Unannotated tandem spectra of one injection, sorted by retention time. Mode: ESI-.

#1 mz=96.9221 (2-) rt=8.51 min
strong (>30%): 96.9221
medium (5-30%): 81.9529
weak (<5%): 55.0183 57.7104 67.6753 69.0342 73.2931 74.9150 78.9589 90.9665 102.1382 102.8965 113.1003

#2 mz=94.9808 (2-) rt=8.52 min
strong (>30%): 94.9808
medium (5-30%): 79.9571
weak (<5%): 67.0297

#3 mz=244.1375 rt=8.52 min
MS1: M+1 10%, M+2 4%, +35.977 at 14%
strong (>30%): 109.9315 110.1432 112.0404 114.0198 129.0669 196.8131 205.0912 227.1554

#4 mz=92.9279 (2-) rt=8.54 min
strong (>30%): 92.9279

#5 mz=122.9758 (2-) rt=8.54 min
strong (>30%): 79.9571 94.9808 122.9758
weak (<5%): 64.9698

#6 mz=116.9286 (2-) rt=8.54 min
strong (>30%): 59.0133 116.9286
medium (5-30%): 99.9258

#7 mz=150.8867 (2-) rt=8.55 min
strong (>30%): 92.9279
weak (<5%): 91.6339

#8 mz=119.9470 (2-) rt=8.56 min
strong (>30%): 61.9879
weak (<5%): 119.9470

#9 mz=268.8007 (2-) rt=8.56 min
strong (>30%): 92.9279 94.9250
medium (5-30%): 150.8869 152.8839

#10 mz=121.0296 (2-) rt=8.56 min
strong (>30%): 121.0296
weak (<5%): 61.9878 83.3418 97.4827

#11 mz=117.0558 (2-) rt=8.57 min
strong (>30%): 59.0133 117.0558
medium (5-30%): 99.9258
weak (<5%): 73.0291

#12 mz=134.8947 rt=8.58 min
strong (>30%): 134.8948
weak (<5%): 99.9259

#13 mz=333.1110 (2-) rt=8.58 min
strong (>30%): 74.0066 192.0488
medium (5-30%): 72.0086 86.0246 94.9251 96.9221 111.5868 156.5196 213.8944 232.9289 244.1568 255.1139 289.0876 325.4286 329.9149 345.1451
weak (<5%): 52.7133 76.6078 78.3981 78.5881 90.9616 144.7413

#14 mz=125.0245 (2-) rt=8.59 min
strong (>30%): 125.0245
medium (5-30%): 81.9529 96.9766 97.0295
weak (<5%): 55.0183 79.9570 81.0344 81.9614 94.9808 96.9851 96.9931

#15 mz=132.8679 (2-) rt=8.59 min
strong (>30%): 132.8680
weak (<5%): 71.0135 75.0083

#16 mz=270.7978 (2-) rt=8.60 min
strong (>30%): 92.9280 94.9250
medium (5-30%): 96.9221 152.8839
weak (<5%): 154.8809 225.2227

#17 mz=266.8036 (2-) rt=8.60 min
strong (>30%): 92.9280
medium (5-30%): 150.8867

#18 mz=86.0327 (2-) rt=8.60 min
strong (>30%): 86.0327
weak (<5%): 51.7330 58.7398 77.0246

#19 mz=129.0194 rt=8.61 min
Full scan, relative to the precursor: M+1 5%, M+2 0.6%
strong (>30%): 85.0293
medium (5-30%): 129.0195

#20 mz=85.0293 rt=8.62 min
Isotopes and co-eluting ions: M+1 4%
strong (>30%): 85.0293
weak (<5%): 84.9510

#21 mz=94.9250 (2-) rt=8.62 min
strong (>30%): 79.9571 94.9250

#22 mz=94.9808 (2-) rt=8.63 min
strong (>30%): 94.9808
medium (5-30%): 79.9571

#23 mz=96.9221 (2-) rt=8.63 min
strong (>30%): 96.9221
medium (5-30%): 81.9529
weak (<5%): 81.9614

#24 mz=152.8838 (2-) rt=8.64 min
strong (>30%): 92.9279 94.9250 94.9808

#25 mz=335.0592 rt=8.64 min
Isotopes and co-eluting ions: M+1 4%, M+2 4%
strong (>30%): 164.0719
medium (5-30%): 76.0023 108.9893 118.0662 124.0077 147.0448 248.3109 289.1184
weak (<5%): 60.0759

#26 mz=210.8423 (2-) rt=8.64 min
strong (>30%): 92.9280 94.9250
medium (5-30%): 96.9601 136.9882 139.0765 151.0015 167.1079

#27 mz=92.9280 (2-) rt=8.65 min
strong (>30%): 92.9280

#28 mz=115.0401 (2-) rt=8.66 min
strong (>30%): 71.0498 115.0401
medium (5-30%): 69.0342 71.0135
weak (<5%): 97.0295 113.0246

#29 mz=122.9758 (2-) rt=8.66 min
strong (>30%): 79.9571 94.9808 122.9759
weak (<5%): 64.9698

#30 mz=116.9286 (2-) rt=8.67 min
strong (>30%): 59.0133 116.9286
medium (5-30%): 73.0291 99.9258
weak (<5%): 87.0450

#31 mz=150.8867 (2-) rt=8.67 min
strong (>30%): 92.9279

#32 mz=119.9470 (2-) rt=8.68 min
strong (>30%): 61.9878
weak (<5%): 79.9571 119.9470

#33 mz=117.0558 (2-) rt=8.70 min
strong (>30%): 59.0133 117.0558
medium (5-30%): 73.0291 87.0450 99.9258
weak (<5%): 71.0498

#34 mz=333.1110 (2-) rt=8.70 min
strong (>30%): 74.0066 192.0491

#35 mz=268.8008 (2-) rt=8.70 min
strong (>30%): 92.9280 94.9250
medium (5-30%): 150.8868 152.8839

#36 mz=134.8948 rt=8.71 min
strong (>30%): 134.8947
weak (<5%): 92.0254 99.9258

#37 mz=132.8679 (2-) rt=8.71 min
strong (>30%): 132.8680
weak (<5%): 75.0084

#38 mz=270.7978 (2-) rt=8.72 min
strong (>30%): 92.9280 94.9250
medium (5-30%): 96.9221 152.8837
weak (<5%): 154.8810

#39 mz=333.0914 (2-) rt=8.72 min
strong (>30%): 74.0067 192.0491

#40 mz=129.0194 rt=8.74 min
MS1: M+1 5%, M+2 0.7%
strong (>30%): 85.0293
medium (5-30%): 129.0195

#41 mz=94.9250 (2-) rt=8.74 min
strong (>30%): 94.9250
weak (<5%): 79.9571

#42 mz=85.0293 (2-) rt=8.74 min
strong (>30%): 85.0293
weak (<5%): 61.4351 79.0586 91.6337 97.4338

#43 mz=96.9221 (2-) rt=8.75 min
strong (>30%): 96.9221
weak (<5%): 91.6329

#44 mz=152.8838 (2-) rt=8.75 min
strong (>30%): 92.9280 94.9250

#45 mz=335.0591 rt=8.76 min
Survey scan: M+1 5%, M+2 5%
strong (>30%): 76.0024
medium (5-30%): 74.0066 84.9124 164.0719 194.0447 194.0552 209.2155 224.8953
weak (<5%): 60.0257 67.8996 177.1340 213.1549 219.9837

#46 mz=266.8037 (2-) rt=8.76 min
strong (>30%): 92.9279
medium (5-30%): 150.8867
weak (<5%): 135.0313

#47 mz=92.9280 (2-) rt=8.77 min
strong (>30%): 92.9280

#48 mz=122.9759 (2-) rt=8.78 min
strong (>30%): 79.9571 94.9808 122.9759

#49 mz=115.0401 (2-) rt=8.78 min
strong (>30%): 71.0498 115.0401
medium (5-30%): 69.0342 71.0135
weak (<5%): 97.0295 113.0244

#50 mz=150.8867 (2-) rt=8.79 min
strong (>30%): 92.9280

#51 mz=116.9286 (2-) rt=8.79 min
strong (>30%): 116.9286
medium (5-30%): 59.0133 73.0291 99.9258
weak (<5%): 71.0498 87.0450

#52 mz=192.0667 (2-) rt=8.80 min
strong (>30%): 74.0066 74.0244
weak (<5%): 71.9910

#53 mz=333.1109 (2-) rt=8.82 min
strong (>30%): 74.0066 192.0490

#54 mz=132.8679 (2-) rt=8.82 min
strong (>30%): 132.8680
weak (<5%): 75.0084

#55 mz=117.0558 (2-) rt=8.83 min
strong (>30%): 59.0133 99.9258 117.0558
medium (5-30%): 71.0498 73.0291 87.0450

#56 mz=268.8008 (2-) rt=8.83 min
strong (>30%): 92.9279 94.9250
medium (5-30%): 150.8867 152.8837

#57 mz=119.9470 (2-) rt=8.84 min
strong (>30%): 61.9879

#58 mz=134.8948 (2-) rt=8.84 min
strong (>30%): 134.8655 134.8947
weak (<5%): 135.0314 135.0449 135.0508

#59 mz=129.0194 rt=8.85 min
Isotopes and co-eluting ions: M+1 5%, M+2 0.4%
strong (>30%): 85.0293
medium (5-30%): 129.0194

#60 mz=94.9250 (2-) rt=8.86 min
strong (>30%): 94.9250
medium (5-30%): 79.9571
weak (<5%): 67.0297 91.6332

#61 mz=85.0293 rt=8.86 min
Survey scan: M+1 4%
strong (>30%): 85.0293
weak (<5%): 84.9511

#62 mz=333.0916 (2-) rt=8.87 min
strong (>30%): 74.0066 192.0491

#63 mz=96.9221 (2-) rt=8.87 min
strong (>30%): 96.9221
weak (<5%): 60.1012 69.0341 78.9586 81.9529 110.0846

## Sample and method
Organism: Mus musculus
Mass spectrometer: Thermo Exactive Plus Orbitrap
Sample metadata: method: HILIC, negative mode; treatment: cystine starvation plus LPS; material: bone marrow-derived macrophages; genotype: wild type; time: 9 h; chromatography: HILIC; XBridge BEH Amide (150 x 2.1mm, 2.5um)
Project: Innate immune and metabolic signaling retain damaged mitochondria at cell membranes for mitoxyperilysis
